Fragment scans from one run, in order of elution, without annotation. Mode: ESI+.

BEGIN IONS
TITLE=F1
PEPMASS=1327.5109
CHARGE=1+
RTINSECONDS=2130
210.076 100
211.080 4
225.066 31
242.102 15
END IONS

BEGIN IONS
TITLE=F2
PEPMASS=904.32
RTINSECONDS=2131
180.066 66
181.069 27
182.071 6
210.076 100
211.080 41
212.082 11
212.092 13
213.095 6
225.066 65
226.070 36
227.072 9
242.103 9
243.106 3
END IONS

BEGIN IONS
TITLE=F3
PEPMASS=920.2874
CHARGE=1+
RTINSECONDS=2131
105.034 5
180.066 7
181.069 3
210.076 100
211.080 7
225.066 39
226.070 6
242.102 9
249.066 23
289.108 3
380.103 37
END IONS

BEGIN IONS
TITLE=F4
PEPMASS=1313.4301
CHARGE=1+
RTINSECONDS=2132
210.076 100
211.080 12
225.066 31
226.069 5
242.102 14
END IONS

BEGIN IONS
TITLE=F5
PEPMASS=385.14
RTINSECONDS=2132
105.034 32
106.037 25
107.038 3
107.041 4
134.060 12
135.064 10
191.107 4
249.066 100
250.070 45
251.073 22
261.066 14
262.070 4
278.093 18
279.096 7
323.118 19
324.121 10
366.124 73
367.127 41
END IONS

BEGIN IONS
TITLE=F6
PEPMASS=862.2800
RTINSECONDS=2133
86.097 4
105.034 26
120.045 5
132.081 3
134.060 5
157.134 4
160.076 15
163.087 3
191.082 13
210.076 100
211.080 3
225.066 32
242.103 9
249.066 21
262.119 5
279.113 16
350.150 3
382.119 47
END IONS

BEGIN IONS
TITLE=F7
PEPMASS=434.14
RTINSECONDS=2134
78.035 9
96.045 6
106.029 100
107.033 3
120.045 41
210.076 3
225.066 3
416.125 14
434.135 7
END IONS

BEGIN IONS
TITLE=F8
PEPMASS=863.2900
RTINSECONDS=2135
105.034 12
160.076 5
191.082 4
210.076 100
211.080 12
225.066 31
226.070 5
242.102 9
249.066 7
279.113 6
382.119 13
383.123 3
END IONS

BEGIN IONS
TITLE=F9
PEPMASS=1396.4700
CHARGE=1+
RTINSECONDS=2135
210.076 100
211.079 5
225.066 31
242.102 15
END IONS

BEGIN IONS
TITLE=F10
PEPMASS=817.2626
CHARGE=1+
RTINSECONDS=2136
180.066 100
181.069 3
212.092 26
225.066 60
242.103 4
END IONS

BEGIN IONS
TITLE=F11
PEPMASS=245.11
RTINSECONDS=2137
210.077 15
211.080 14
212.081 100
213.084 22
END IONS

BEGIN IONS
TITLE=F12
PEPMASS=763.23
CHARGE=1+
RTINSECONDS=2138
105.034 66
134.060 16
210.076 13
225.066 6
249.066 60
250.070 3
338.129 6
364.108 8
382.119 100
383.122 9
END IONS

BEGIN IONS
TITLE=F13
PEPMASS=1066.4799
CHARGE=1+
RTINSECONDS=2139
210.076 100
211.080 4
225.066 32
242.103 10
END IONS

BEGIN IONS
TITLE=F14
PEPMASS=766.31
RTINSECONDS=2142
200.107 4
210.076 100
211.080 5
225.066 35
242.103 10
END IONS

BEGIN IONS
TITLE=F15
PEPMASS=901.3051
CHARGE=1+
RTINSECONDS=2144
180.066 76
210.076 100
211.080 4
212.092 22
225.066 64
242.103 9
END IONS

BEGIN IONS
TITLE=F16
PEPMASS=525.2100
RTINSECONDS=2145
59.061 25
60.082 19
155.086 12
172.088 7
173.096 85
174.100 5
191.107 28
210.076 100
225.066 38
239.144 4
242.103 5
246.160 3
255.102 3
275.071 9
283.097 9
287.070 3
289.122 13
303.065 19
317.117 36
318.121 4
327.102 6
329.117 17
345.112 56
346.116 6
349.143 10
363.123 7
377.139 14
406.141 4
END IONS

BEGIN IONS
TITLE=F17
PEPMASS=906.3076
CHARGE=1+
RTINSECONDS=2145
210.076 100
211.080 5
225.066 34
242.103 11
249.066 3
382.119 5
END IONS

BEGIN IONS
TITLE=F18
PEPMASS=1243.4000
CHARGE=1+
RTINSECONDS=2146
210.076 100
211.080 4
225.066 31
242.103 15
382.119 4
END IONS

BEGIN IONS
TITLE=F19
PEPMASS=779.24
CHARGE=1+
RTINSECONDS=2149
105.034 49
106.038 5
122.061 6
134.060 5
210.077 100
211.080 11
225.066 37
226.070 6
233.072 21
234.075 4
242.103 8
249.066 22
250.070 4
275.093 4
276.077 17
277.081 5
382.119 27
383.123 11
END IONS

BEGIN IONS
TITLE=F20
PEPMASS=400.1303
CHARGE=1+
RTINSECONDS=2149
95.050 4
105.034 100
106.037 11
120.045 42
130.065 13
134.060 7
224.071 4
233.071 3
249.066 24
250.069 4
278.094 4
281.092 5
364.108 23
365.112 3
382.119 11
END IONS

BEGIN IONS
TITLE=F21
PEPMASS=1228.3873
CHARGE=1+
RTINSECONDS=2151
210.076 100
211.080 5
225.066 32
242.103 14
END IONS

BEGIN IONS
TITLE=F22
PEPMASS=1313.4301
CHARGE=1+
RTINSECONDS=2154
210.076 100
211.080 11
225.066 30
226.069 5
242.102 14
END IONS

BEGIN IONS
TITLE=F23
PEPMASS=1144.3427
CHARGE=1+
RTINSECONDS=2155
105.034 33
134.060 8
249.066 38
338.129 4
364.108 5
382.118 100
383.122 10
END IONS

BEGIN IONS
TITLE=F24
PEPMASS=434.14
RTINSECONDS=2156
78.035 9
96.045 7
105.034 4
106.029 100
107.033 3
120.045 42
225.066 3
241.061 3
416.125 14
434.135 6
END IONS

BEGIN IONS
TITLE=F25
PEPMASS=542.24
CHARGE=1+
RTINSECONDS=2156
155.086 8
172.088 5
173.096 72
174.100 6
191.107 100
192.110 7
217.050 7
275.071 5
279.066 9
283.097 10
289.122 9
291.066 21
295.097 8
301.107 8
303.065 16
307.097 7
317.117 26
323.091 17
329.117 18
335.128 23
345.112 58
346.116 8
347.128 8
349.143 10
363.123 70
364.126 10
377.139 19
395.149 15
END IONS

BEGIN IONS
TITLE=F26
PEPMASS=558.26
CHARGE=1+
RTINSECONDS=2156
59.050 7
105.034 80
106.037 3
134.060 23
249.066 76
250.069 7
338.129 6
364.107 8
382.119 100
383.122 17
END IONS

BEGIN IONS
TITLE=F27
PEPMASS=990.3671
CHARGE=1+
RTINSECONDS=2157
210.076 100
211.080 3
225.066 33
242.102 19
382.119 6
847.273 4
END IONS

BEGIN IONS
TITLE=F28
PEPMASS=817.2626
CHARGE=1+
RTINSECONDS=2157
180.066 100
181.069 4
210.076 6
212.092 29
225.066 53
226.070 3
END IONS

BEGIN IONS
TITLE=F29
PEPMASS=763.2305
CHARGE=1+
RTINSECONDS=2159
105.034 69
134.060 18
249.066 64
250.070 5
338.129 5
364.108 8
382.119 100
383.122 13
END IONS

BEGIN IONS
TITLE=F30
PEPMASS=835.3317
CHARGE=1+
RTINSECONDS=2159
105.034 9
153.066 8
180.065 4
198.091 5
199.099 4
200.107 7
207.113 5
210.076 100
211.080 6
225.066 32
226.070 3
242.102 10
249.066 4
284.103 3
296.103 23
297.110 3
309.111 6
309.148 3
310.118 3
352.165 39
353.092 6
353.170 5
382.119 5
END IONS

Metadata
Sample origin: Aspergillus terreus
Instrument: Q Exactive
Study: FAC-MS A terreus
Accession: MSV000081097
